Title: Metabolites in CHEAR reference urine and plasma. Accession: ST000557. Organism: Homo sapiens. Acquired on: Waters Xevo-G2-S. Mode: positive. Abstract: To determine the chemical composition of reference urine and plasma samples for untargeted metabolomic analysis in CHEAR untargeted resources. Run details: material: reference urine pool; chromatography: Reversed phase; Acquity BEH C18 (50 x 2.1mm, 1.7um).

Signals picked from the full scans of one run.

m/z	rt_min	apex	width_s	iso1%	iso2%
144.985	0.33	3.0e2	7	-	-
663.500	0.50	2.3e2	4	-	-
376.259	0.57	3.3e3	3	-	-
449.348	0.60	3.4e2	5	-	-
311.080	0.66	3.5e4	3	-	-
102.128	0.66	4.7e3	5	-	-
146.978	0.66	4.8e2	6	-	-
111.020	0.67	3.1e2	4	-	-
118.066	0.69	2.9e3	6	-	-
100.077	0.71	2.8e3	4	-	-
279.101	0.71	4.7e2	4	-	-
446.277	0.71	3.3e2	6	-	-
86.059	0.71	3.3e2	5	-	-
86.065	0.71	2.7e2	4	-	-
265.118	0.72	2.8e4	3	7	-
279.095	0.79	4.8e2	13	-	-
311.085	0.81	3.8e2	10	-	-
146.991	0.93	3.8e2	10	-	-
278.209	1.00	3.0e2	4	-	-
265.123	1.02	8.7e2	8	-	-
144.983	1.03	2.7e3	5	-	-
146.980	1.03	9.1e2	9	-	-
103.956	1.03	3.2e2	9	-	-
279.196	1.07	7.2e2	6	-	-
310.213	1.14	5.0e2	10	-	-
265.113	1.14	4.8e2	16	-	-
304.145	1.15	7.7e2	8	-	-
310.221	1.15	4.9e2	5	-	-
116.108	1.17	6.3e2	12	-	-
305.160	1.20	4.6e2	6	-	-
304.153	1.22	4.3e3	5	-	-
144.985	1.22	3.1e2	8	-	-
102.122	1.44	2.3e2	12	-	-
388.254	1.50	2.9e2	6	-	-
264.193	1.53	3.0e2	10	-	-
146.991	1.53	2.3e2	4	-	-
146.980	1.55	6.5e2	4	-	-
264.199	1.55	2.7e2	9	-	-
144.985	1.56	5.8e2	9	-	-
476.295	1.58	2.6e2	9	-	-
94.066	1.60	5.7e3	7	3	-
205.079	1.60	2.0e3	7	-	-
205.092	1.60	5.5e2	5	-	-
102.126	1.62	6.5e2	4	10	-
139.990	1.62	5.0e2	5	-	-
446.261	1.62	2.8e2	9	-	-
266.116	1.62	2.4e2	7	-	-
200.128	1.64	1.2e4	6	4	-
205.082	1.64	7.4e2	8	-	-
490.269	1.67	2.6e2	6	-	-
402.241	1.67	2.1e2	8	-	-
104.108	1.69	1.4e3	17	-	-
102.131	1.69	4.9e2	10	-	-
490.293	1.69	3.6e2	7	-	-
266.111	1.70	3.2e2	6	-	-
182.114	1.72	4.8e2	17	-	-
181.072	1.74	2.6e2	12	-	-
280.099	1.74	2.5e2	17	-	-
104.105	1.75	1.2e3	9	-	-
416.207	1.75	4.4e2	7	-	-
86.061	1.75	2.6e2	5	-	-
131.535	1.75	2.3e2	8	-	-
248.085	1.75	2.3e2	8	-	-
279.115	1.75	2.2e2	7	-	-
265.118	1.77	1.5e4	10	7	-
372.190	1.77	9.4e2	8	-	-
416.223	1.77	3.5e2	6	-	-
460.242	1.77	2.7e2	11	-	-
302.234	1.79	1.8e3	5	-	-
130.047	1.79	7.1e2	6	-	-
111.023	1.79	5.1e2	14	-	-
248.093	1.79	4.0e2	7	-	-
416.198	1.79	3.6e2	9	-	-
242.286	1.80	1.2e3	8	10	-
130.052	1.80	1.0e3	10	-	-
314.239	1.80	7.1e2	9	-	-
460.250	1.80	2.7e2	7	-	-
131.530	1.80	2.1e2	18	-	-
314.233	1.82	9.5e2	11	-	-
242.293	1.82	6.9e2	8	-	-
302.218	1.82	4.3e2	11	-	-
220.123	1.82	3.4e2	8	-	-
171.151	1.82	3.1e2	5	-	-
153.067	1.84	1.3e4	6	3	-
232.150	1.84	4.6e2	5	-	-
330.225	1.84	3.8e2	4	-	-
130.043	1.84	2.9e2	16	-	-
112.020	1.84	2.5e2	6	-	-
286.203	1.86	3.1e3	12	-	-
300.216	1.86	1.1e3	7	-	-
111.020	1.86	7.1e2	5	-	-
246.172	1.86	6.3e2	8	-	-
358.259	1.86	5.6e2	7	-	-
126.088	1.86	4.3e2	7	-	-
111.029	1.86	2.8e2	8	-	-
126.096	1.86	2.5e2	12	-	-
288.218	1.86	2.3e2	9	-	-
310.200	1.87	4.7e3	4	-	-
287.203	1.87	3.8e2	9	-	-
311.217	1.87	2.5e2	10	-	-
139.986	1.87	2.3e2	12	-	-
146.980	1.89	3.3e2	8	-	-
185.129	1.91	5.6e3	6	3	-
272.174	1.94	4.2e2	12	-	-
146.083	1.94	2.1e2	10	-	-
265.118	1.96	3.2e4	4	-	-
265.326	1.96	1.8e3	6	-	-
266.137	1.96	3.4e2	5	-	-
266.126	1.98	8.6e2	7	-	-
248.108	1.98	3.5e2	5	-	-
154.053	2.00	3.7e2	6	-	-
304.131	2.06	3.1e2	6	-	-
200.132	2.06	3.0e2	6	-	-
151.059	2.08	8.4e2	7	-	-
265.134	2.08	2.5e2	5	-	-
200.122	2.10	2.3e2	8	-	-
279.113	2.10	2.2e2	4	-	-
232.155	2.11	4.5e3	8	5	-
120.066	2.11	7.9e2	6	-	-
217.120	2.13	1.2e3	3	-	-
144.983	2.16	5.1e3	30	3	-
167.057	2.16	2.9e3	6	-	-
112.017	2.16	1.5e3	5	-	-
302.197	2.16	4.1e2	8	-	-
103.962	2.16	3.4e2	13	-	-
430.171	2.18	4.1e2	5	-	-
166.051	2.18	2.6e2	12	-	-
218.140	2.20	1.0e3	4	-	-
177.100	2.20	5.8e2	10	-	-
246.163	2.20	5.1e2	14	-	-
103.953	2.20	4.5e2	11	-	-
250.188	2.20	2.9e2	8	-	-
133.064	2.20	2.4e2	12	-	-
146.982	2.22	1.6e3	29	-	-
197.067	2.22	5.6e2	6	-	-
243.295	2.22	2.6e2	7	-	-
112.514	2.22	2.3e2	6	-	-
330.234	2.24	3.8e2	6	-	-
358.259	2.24	3.6e2	3	-	-
190.051	2.25	1.8e3	7	-	-
151.065	2.25	6.8e2	8	-	-
151.059	2.25	5.2e2	9	-	-
105.956	2.25	3.6e2	20	-	-
190.040	2.25	3.1e2	8	-	-
197.083	2.25	3.0e2	8	-	-
99.507	2.25	2.9e2	7	-	-
111.532	2.25	2.5e2	12	-	-
90.511	2.25	2.2e2	8	-	-
103.957	2.27	5.8e2	30	-	-
151.055	2.27	2.8e2	7	-	-
185.074	2.27	2.8e2	7	-	-
131.025	2.29	1.2e3	7	-	-
131.530	2.29	3.9e2	8	-	-
130.026	2.29	3.9e2	3	-	-
256.119	2.29	2.3e2	10	-	-
168.104	2.30	4.0e2	5	-	-
140.997	2.30	2.7e2	9	-	-
145.135	2.30	2.3e2	18	-	-
290.138	2.32	9.7e4	6	6	-
290.356	2.32	1.5e4	5	-	-
160.134	2.32	2.2e3	9	-	-
291.164	2.32	1.0e3	7	-	-
98.509	2.32	6.8e2	6	-	-
260.151	2.32	3.3e2	12	-	-
304.227	2.32	2.3e2	10	-	-
224.997	2.32	2.1e2	6	-	-
112.522	2.34	7.7e2	11	-	-
113.017	2.34	5.7e2	15	-	-
268.193	2.34	4.8e2	10	-	-
304.209	2.34	3.5e2	5	-	-
243.278	2.34	3.5e2	9	-	-
268.180	2.34	2.2e2	12	-	-
204.123	2.36	2.0e4	11	4	-
111.021	2.36	1.8e4	17	-	-
112.019	2.36	4.5e3	19	9	-
99.513	2.36	1.9e3	14	-	-
140.989	2.36	2.9e2	7	-	-
139.989	2.37	1.1e4	15	-	-
141.985	2.37	2.5e3	17	8	17
330.231	2.37	6.9e2	6	-	-
100.511	2.37	6.7e2	16	-	-
181.054	2.37	3.1e2	5	-	-
90.507	2.39	2.8e3	12	-	-
111.523	2.39	1.3e3	20	-	-
184.986	2.39	5.6e2	10	-	-
121.042	2.39	4.7e2	4	-	-
109.021	2.39	4.3e2	6	-	-
319.167	2.39	3.4e2	11	-	-
279.085	2.39	2.2e2	4	-	-
137.046	2.41	9.3e3	5	-	-
152.071	2.41	7.1e3	4	-	-
100.507	2.41	3.4e2	6	-	-
148.113	2.42	2.4e3	9	6	-
154.991	2.42	6.9e2	10	-	-
96.959	2.42	6.3e2	13	-	-
427.023	2.42	4.0e2	5	-	-
103.952	2.42	3.4e2	7	-	-
91.007	2.42	2.7e2	9	-	-
142.960	2.42	2.2e2	12	-	-
109.024	2.44	7.0e2	14	-	-
